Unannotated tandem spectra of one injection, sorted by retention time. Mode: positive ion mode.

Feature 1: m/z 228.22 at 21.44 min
129.00/32; 144.00/34; 144.93/112; 155.00/30; 157.08/134; 169.11/26; 170.04/23; 171.04/80; 172.09/999; 173.01/55; 183.12/47; 184.12/24; 185.06/38; 186.10/59; 186.97/28; 200.03/49; 211.11/37; 213.11/35; 228.13/159

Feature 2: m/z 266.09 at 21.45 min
91.03/109; 108.95/77; 109.93/68; 117.91/31; 123.04/182; 129.12/58; 158.15/193; 169.04/52; 173.04/98; 174.30/62; 178.03/69; 188.93/999; 191.06/34; 191.97/118; 209.41/29; 218.73/34; 223.15/37; 224.13/24; 237.26/26; 247.25/80; 249.89/32; 251.01/29; 266.15/316

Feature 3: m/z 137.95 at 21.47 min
54.87/43; 68.88/40; 80.83/38; 81.94/999; 83.78/109; 92.76/246; 94.05/37; 94.87/37; 95.95/349; 96.98/43; 109.11/241; 109.85/83; 119.95/27; 121.11/80; 122.93/133; 138.10/693

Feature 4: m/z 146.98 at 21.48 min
54.79/22; 66.85/37; 78.76/23; 80.87/52; 90.88/240; 92.89/33; 104.84/878; 116.95/46; 118.04/124; 118.90/999; 131.00/29; 146.99/274

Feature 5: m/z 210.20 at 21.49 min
66.86/30; 68.89/173; 70.91/354; 80.84/63; 85.95/182; 87.95/473; 94.84/250; 96.92/999; 97.89/23; 104.97/24; 113.87/40; 122.87/518; 140.02/439; 156.17/27; 168.14/204; 182.14/59; 194.19/23; 195.08/99; 210.04/141

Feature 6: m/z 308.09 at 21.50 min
127.97/105; 135.94/64; 141.02/69; 141.95/52; 142.89/502; 165.91/87; 167.88/221; 168.87/105; 169.99/50; 182.09/49; 185.92/104; 193.95/59; 206.99/400; 207.96/135; 208.97/91; 210.14/43; 211.88/57; 222.05/63; 224.14/150; 230.04/63; 232.00/57; 232.96/139; 234.02/346; 235.08/62; 236.02/43; 237.07/75; 242.06/321; 248.01/103; 252.05/63; 259.93/48; 267.05/97; 267.93/999; 282.25/45; 288.14/43; 290.03/430; 308.06/79

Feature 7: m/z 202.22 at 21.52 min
71.02/49; 90.94/25; 106.92/40; 117.01/52; 118.02/103; 118.86/33; 128.95/106; 130.65/48; 131.95/308; 132.97/52; 133.92/23; 140.81/23; 142.07/49; 144.04/164; 145.01/115; 145.96/921; 147.09/21; 148.03/32; 156.93/22; 158.94/103; 159.99/200; 172.10/34; 173.16/68; 174.12/115; 185.32/75; 187.05/103; 200.15/125; 202.19/999

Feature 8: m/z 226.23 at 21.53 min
129.03/63; 142.19/28; 142.92/57; 153.02/75; 154.01/31; 154.97/174; 156.04/60; 157.09/38; 167.02/27; 168.05/47; 168.94/42; 169.98/999; 171.10/27; 179.05/27; 181.02/32; 182.15/67; 183.11/117; 184.00/150; 196.08/36; 197.22/45; 198.16/47; 209.12/108; 211.17/116; 224.08/21; 226.10/330

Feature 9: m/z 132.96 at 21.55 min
90.72/311; 92.00/35; 104.92/999; 106.02/58; 132.93/996

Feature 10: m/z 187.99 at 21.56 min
90.83/31; 104.94/49; 109.92/24; 116.81/207; 117.95/27; 118.99/29; 119.93/22; 121.94/48; 127.84/80; 128.91/98; 130.01/42; 130.98/50; 131.94/180; 132.97/127; 133.90/35; 142.95/697; 143.96/121; 144.97/637; 145.99/320; 147.09/166; 147.93/567; 153.01/50; 157.95/31; 159.91/999; 160.93/401; 169.93/398; 170.98/890; 172.00/31; 172.99/110; 186.09/36; 187.99/329

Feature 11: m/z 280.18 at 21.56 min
102.53/154; 133.09/202; 137.20/211; 147.05/372; 150.88/152; 159.25/126; 161.12/130; 162.73/151; 175.13/336; 177.10/196; 189.10/192; 193.01/456; 201.25/158; 202.29/630; 203.13/908; 207.10/485; 208.98/167; 210.17/130; 220.22/161; 221.07/230; 224.30/274; 230.10/142; 235.38/114; 237.08/270; 238.20/223; 243.09/684; 244.07/212; 246.89/150; 248.07/161; 250.95/130; 261.25/227; 262.12/999; 263.04/438; 265.02/981; 272.11/298; 280.12/372

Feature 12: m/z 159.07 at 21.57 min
90.76/77; 105.09/22; 116.89/159; 128.96/53; 130.00/121; 130.93/999; 131.86/31; 140.76/81; 141.79/35; 143.99/419; 158.94/623

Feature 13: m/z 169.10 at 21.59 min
83.82/20; 111.57/32; 113.01/16; 141.02/651; 141.92/77; 150.86/16; 153.00/67; 154.01/564; 155.07/132; 168.97/999

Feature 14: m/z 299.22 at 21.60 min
99.00/749; 100.07/125; 109.10/78; 117.08/72; 122.96/65; 138.91/58; 158.15/74; 168.14/100; 173.03/99; 188.81/77; 195.28/110; 196.98/65; 206.09/65; 211.01/81; 215.01/72; 221.16/78; 223.23/77; 228.19/106; 237.45/62; 238.07/484; 239.08/281; 240.06/83; 241.19/109; 242.92/278; 244.15/79; 253.20/190; 254.22/523; 258.01/56; 262.46/81; 265.16/107; 268.32/999; 271.14/675; 281.19/649; 282.42/378; 285.05/59; 299.04/340

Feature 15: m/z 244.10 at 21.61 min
90.89/245; 102.87/37; 104.93/94; 114.96/70; 116.15/111; 116.89/565; 117.99/62; 119.00/31; 127.96/126; 128.88/567; 129.97/63; 130.95/926; 131.96/367; 132.97/151; 139.96/65; 142.89/312; 144.04/52; 144.99/728; 145.94/390; 146.93/65; 147.91/92; 156.04/139; 156.98/260; 157.99/41; 158.93/78; 160.04/99; 169.98/43; 170.99/443; 172.97/105; 173.96/999; 175.99/34; 187.17/38; 188.05/291; 202.02/303; 216.13/251; 226.03/32

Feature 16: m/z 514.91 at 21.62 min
254.27/206; 277.54/157; 279.20/189; 285.21/154; 300.18/217; 329.98/126; 340.47/142; 346.24/182; 351.05/185; 353.25/271; 358.29/126; 359.52/133; 360.35/584; 368.14/284; 370.11/205; 372.19/135; 383.29/171; 385.25/151; 386.19/210; 387.06/252; 411.34/165; 412.36/192; 413.50/359; 427.41/223; 428.21/158; 441.17/279; 442.42/269; 444.06/150; 459.30/149; 471.41/139; 473.44/270; 479.07/177; 482.37/252; 486.43/276; 496.41/396; 497.45/999

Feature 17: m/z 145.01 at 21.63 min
90.95/69; 104.81/137; 116.82/999; 128.06/28; 129.92/187; 145.03/376

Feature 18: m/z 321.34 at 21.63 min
130.01/237; 141.08/193; 142.79/601; 167.99/331; 168.96/218; 170.02/277; 181.94/326; 182.91/168; 206.02/160; 206.98/347; 208.11/161; 209.06/181; 221.04/173; 222.04/188; 225.02/190; 226.04/207; 232.26/197; 232.99/449; 233.95/632; 236.20/263; 237.17/300; 238.14/358; 239.10/180; 244.23/200; 245.96/189; 247.20/175; 247.87/371; 256.03/490; 274.95/230; 280.26/237; 281.03/222; 282.16/523; 292.01/331; 303.08/999; 304.07/721; 305.89/253

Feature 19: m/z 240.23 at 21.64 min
77.18/43; 82.83/43; 85.14/26; 94.88/121; 104.90/32; 109.02/253; 122.89/59; 128.31/27; 142.84/297; 153.03/94; 154.96/228; 157.04/50; 168.11/28; 169.07/85; 170.04/999; 171.13/35; 179.01/21; 180.99/56; 182.17/171; 183.03/250; 184.01/503; 185.01/25; 193.10/22; 194.72/136; 195.40/45; 196.24/35; 197.13/50; 198.22/33; 210.47/35; 211.15/76; 212.01/40; 223.29/133; 224.21/28; 225.15/82; 238.16/139; 240.04/568

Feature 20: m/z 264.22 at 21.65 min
80.94/29; 90.92/20; 92.87/24; 94.97/29; 96.94/26; 104.88/120; 106.92/118; 108.95/63; 118.97/166; 121.04/64; 130.74/138; 132.89/457; 134.97/28; 142.89/25; 145.02/307; 147.10/69; 148.85/373; 155.04/29; 163.05/132; 172.97/298; 175.09/21; 186.86/64; 190.89/999; 206.05/28; 220.09/21; 222.18/153; 236.15/29; 246.08/126; 249.02/32; 264.04/39

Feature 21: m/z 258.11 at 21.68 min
90.84/52; 104.89/64; 114.92/28; 116.89/426; 127.91/39; 128.90/36; 129.89/64; 142.92/302; 144.97/999; 145.91/24; 159.95/56; 160.95/52; 169.98/40; 170.93/264; 173.03/28; 187.08/22; 188.02/567; 202.14/50; 216.13/37; 230.10/154

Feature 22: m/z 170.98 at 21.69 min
114.93/27; 126.89/23; 127.95/245; 128.91/66; 140.97/27; 142.94/999; 152.86/155; 171.02/100

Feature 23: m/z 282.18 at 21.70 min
109.04/134; 122.96/62; 133.20/60; 151.27/92; 165.13/63; 171.19/48; 173.14/162; 180.85/46; 182.88/46; 189.02/128; 193.04/144; 196.10/58; 198.26/58; 199.05/476; 200.15/627; 204.11/56; 204.97/45; 207.02/46; 207.95/90; 209.11/136; 220.88/92; 222.01/59; 222.99/95; 224.26/226; 225.03/106; 225.99/65; 238.09/46; 240.06/379; 241.16/622; 253.27/94; 254.83/128; 264.11/999; 264.88/119; 265.95/375; 267.21/313; 282.14/320

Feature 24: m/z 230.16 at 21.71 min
90.93/38; 104.86/29; 116.88/64; 118.92/23; 127.95/39; 128.95/34; 130.92/70; 131.89/65; 132.99/68; 142.85/122; 145.00/153; 146.01/32; 157.07/25; 157.96/34; 159.92/999; 162.02/28; 172.07/20; 172.95/35; 174.06/141; 188.01/48; 201.20/59; 202.06/85; 215.13/25; 230.19/187

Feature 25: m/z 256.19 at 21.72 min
87.78/39; 105.18/50; 140.86/26; 142.77/30; 157.84/22; 163.07/131; 168.88/74; 170.89/128; 186.10/999; 187.00/145; 187.97/43; 202.22/55; 213.87/87; 238.23/504; 241.20/219; 241.97/49; 255.99/215

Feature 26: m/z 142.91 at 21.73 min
114.84/123; 126.86/89; 127.86/999; 142.93/319

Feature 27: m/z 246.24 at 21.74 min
78.88/77; 90.89/171; 104.91/417; 116.96/168; 118.84/230; 122.09/56; 130.91/398; 133.47/27; 137.07/88; 142.89/37; 145.05/999; 146.96/931; 147.96/37; 149.02/39; 151.95/58; 155.04/58; 165.94/50; 166.95/71; 168.10/56; 172.42/66; 173.06/911; 174.14/93; 175.14/426; 180.04/41; 188.03/39; 188.83/50; 189.97/225; 192.03/60; 200.90/67; 204.05/159; 211.24/201; 218.85/134; 228.11/546; 231.09/76; 231.78/149; 246.02/153

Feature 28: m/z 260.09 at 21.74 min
90.87/43; 92.03/49; 104.88/45; 105.87/54; 116.74/340; 117.86/414; 118.99/155; 128.03/30; 128.86/93; 129.94/111; 131.00/111; 131.96/43; 132.99/34; 142.96/188; 143.94/266; 145.01/743; 145.94/999; 146.95/661; 148.07/37; 160.90/87; 161.93/77; 163.09/58; 170.96/87; 171.99/289; 172.96/206; 173.98/51; 187.34/40; 188.01/202; 189.01/618; 190.05/523; 203.14/47; 204.16/79; 216.11/35; 218.13/32; 231.14/140; 232.17/286

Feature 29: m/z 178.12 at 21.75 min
78.97/93; 91.06/156; 95.00/43; 104.77/64; 105.99/409; 107.81/150; 120.99/102; 127.88/326; 134.05/219; 136.06/88; 144.13/145; 145.13/209; 146.16/141; 149.10/181; 150.02/205; 160.11/999; 163.08/363; 178.07/345

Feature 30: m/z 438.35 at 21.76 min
127.91/37; 144.92/39; 146.99/40; 156.92/48; 173.05/21; 190.98/49; 230.14/57; 246.12/388; 264.16/999; 420.13/915

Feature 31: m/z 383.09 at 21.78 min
167.19/35; 205.02/45; 229.08/84; 231.12/109; 248.05/44; 262.03/31; 263.15/108; 273.24/26; 290.18/63; 291.12/327; 293.09/24; 295.05/42; 298.54/27; 304.35/41; 305.27/33; 306.96/35; 308.18/107; 309.08/41; 318.34/46; 319.11/247; 320.27/31; 321.13/24; 322.10/47; 323.23/407; 333.15/44; 336.11/215; 337.12/79; 346.44/35; 350.27/148; 351.14/966; 352.11/65; 353.06/85; 364.24/95; 365.41/87; 368.08/999; 383.21/56

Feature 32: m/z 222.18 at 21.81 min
66.86/164; 73.94/122; 77.03/32; 78.92/134; 80.80/999; 92.96/65; 104.92/69; 107.06/336; 116.80/26; 120.90/95; 123.01/769; 126.25/32; 128.17/67; 130.68/83; 138.00/40; 140.03/63; 148.93/499; 154.00/36; 159.14/55; 161.03/73; 161.89/56; 166.02/181; 166.96/122; 167.97/45; 179.03/96; 180.20/147; 180.96/56; 186.68/52; 191.07/27; 192.00/45; 192.97/33; 194.17/194; 204.12/64; 207.09/64; 208.02/94; 222.11/408

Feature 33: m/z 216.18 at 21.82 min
70.94/34; 86.28/29; 90.89/36; 104.85/20; 117.01/30; 118.10/42; 118.95/144; 128.22/43; 129.02/311; 129.90/34; 130.92/551; 131.91/55; 133.00/41; 136.01/47; 142.37/21; 142.99/83; 144.02/102; 145.12/161; 145.96/999; 148.04/34; 156.98/36; 158.00/60; 159.03/82; 159.97/627; 170.96/34; 172.22/49; 173.09/83; 174.06/71; 186.08/28; 187.03/111; 187.97/264; 198.09/23; 199.08/27; 201.17/85; 214.06/53; 216.10/354

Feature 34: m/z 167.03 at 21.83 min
56.89/395; 65.95/108; 66.90/232; 67.85/662; 70.86/63; 82.85/56; 94.23/114; 94.93/375; 95.88/160; 96.87/231; 97.92/66; 99.74/112; 101.43/29; 102.05/100; 106.87/235; 108.79/161; 109.84/193; 110.96/425; 120.97/228; 122.97/299; 123.91/198; 124.98/345; 125.91/54; 135.00/32; 137.17/26; 138.75/338; 148.94/805; 149.92/33; 152.01/999; 166.96/518

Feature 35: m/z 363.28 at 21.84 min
108.98/62; 179.17/73; 190.92/84; 197.14/100; 214.93/71; 217.27/90; 233.08/51; 235.04/59; 242.92/54; 254.96/61; 261.10/54; 263.06/71; 268.22/109; 269.33/583; 270.37/742; 271.34/141; 275.13/162; 279.15/92; 289.16/116; 290.07/117; 301.31/71; 302.15/62; 303.23/144; 305.16/397; 307.20/78; 317.23/162; 319.24/89; 321.18/58; 322.28/72; 327.22/73; 331.11/114; 335.30/159; 345.28/802; 346.48/90; 348.14/75; 363.13/999

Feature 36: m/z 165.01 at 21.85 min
80.85/28; 90.79/28; 92.73/48; 93.73/14; 94.85/106; 104.76/28; 106.92/167; 108.89/639; 110.05/24; 118.94/108; 120.97/52; 122.09/307; 123.00/589; 123.88/24; 129.47/18; 134.21/18; 135.75/40; 137.03/288; 146.90/446; 147.97/22; 164.93/999

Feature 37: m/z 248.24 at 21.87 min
73.93/24; 76.85/34; 78.88/112; 80.88/109; 90.88/156; 92.99/323; 104.93/146; 106.88/352; 108.91/23; 118.99/80; 120.95/175; 128.01/43; 128.98/32; 131.00/29; 132.85/379; 136.06/27; 141.96/45; 147.05/372; 148.92/999; 152.05/29; 156.99/36; 161.06/23; 166.07/45; 167.07/74; 170.07/76; 174.28/77; 175.07/587; 177.01/21; 178.06/22; 191.32/26; 192.11/243; 194.14/41; 206.13/32; 220.22/46; 230.12/89; 248.20/74

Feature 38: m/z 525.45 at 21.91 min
231.00/114; 276.10/47; 279.29/54; 293.11/59; 307.16/50; 309.18/54; 337.22/99; 348.13/55; 351.28/72; 369.34/49; 379.20/95; 381.04/106; 382.19/49; 390.82/48; 395.26/49; 407.31/80; 423.14/126; 424.85/52; 435.19/52; 437.20/70; 438.08/47; 444.39/57; 451.24/98; 452.24/124; 463.15/114; 465.29/195; 467.20/62; 479.30/99; 481.50/99; 489.32/116; 493.33/75; 501.57/48; 507.30/999; 509.69/107; 516.30/86; 525.36/172

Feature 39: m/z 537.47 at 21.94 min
174.99/49; 194.81/46; 244.15/103; 249.02/54; 256.19/117; 258.16/159; 262.08/66; 264.23/157; 274.21/266; 276.07/49; 277.13/58; 289.17/46; 303.32/52; 319.30/52; 323.16/51; 337.25/51; 349.01/61; 353.21/43; 361.18/44; 365.18/131; 375.80/56; 379.31/52; 407.29/60; 420.20/50; 432.23/45; 446.28/45; 449.62/58; 450.41/43; 463.37/100; 464.32/184; 477.26/220; 479.25/81; 491.47/42; 501.32/163; 505.32/95; 519.37/999

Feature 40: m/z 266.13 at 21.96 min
78.90/102; 80.85/127; 83.90/84; 90.84/131; 92.96/295; 94.95/75; 104.99/137; 106.84/268; 108.96/71; 118.80/130; 121.00/159; 122.95/129; 132.85/114; 139.89/834; 142.10/64; 146.95/999; 148.94/780; 150.03/50; 151.05/40; 155.92/37; 165.11/129; 167.06/92; 174.11/43; 174.98/180; 182.20/145; 190.97/60; 192.19/205; 193.00/868; 208.14/56; 210.07/725; 219.96/73; 230.33/92; 238.24/81; 247.49/87; 248.10/486; 251.95/37

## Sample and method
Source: Echinacea purpurea
Acquired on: LTQ XL
Run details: material: root extract
Dataset: Analysis of botanicals and botanical supplements by LC-MS/MS-based molecular networking: approaches for annotating plant metabolites and authentication
MassIVE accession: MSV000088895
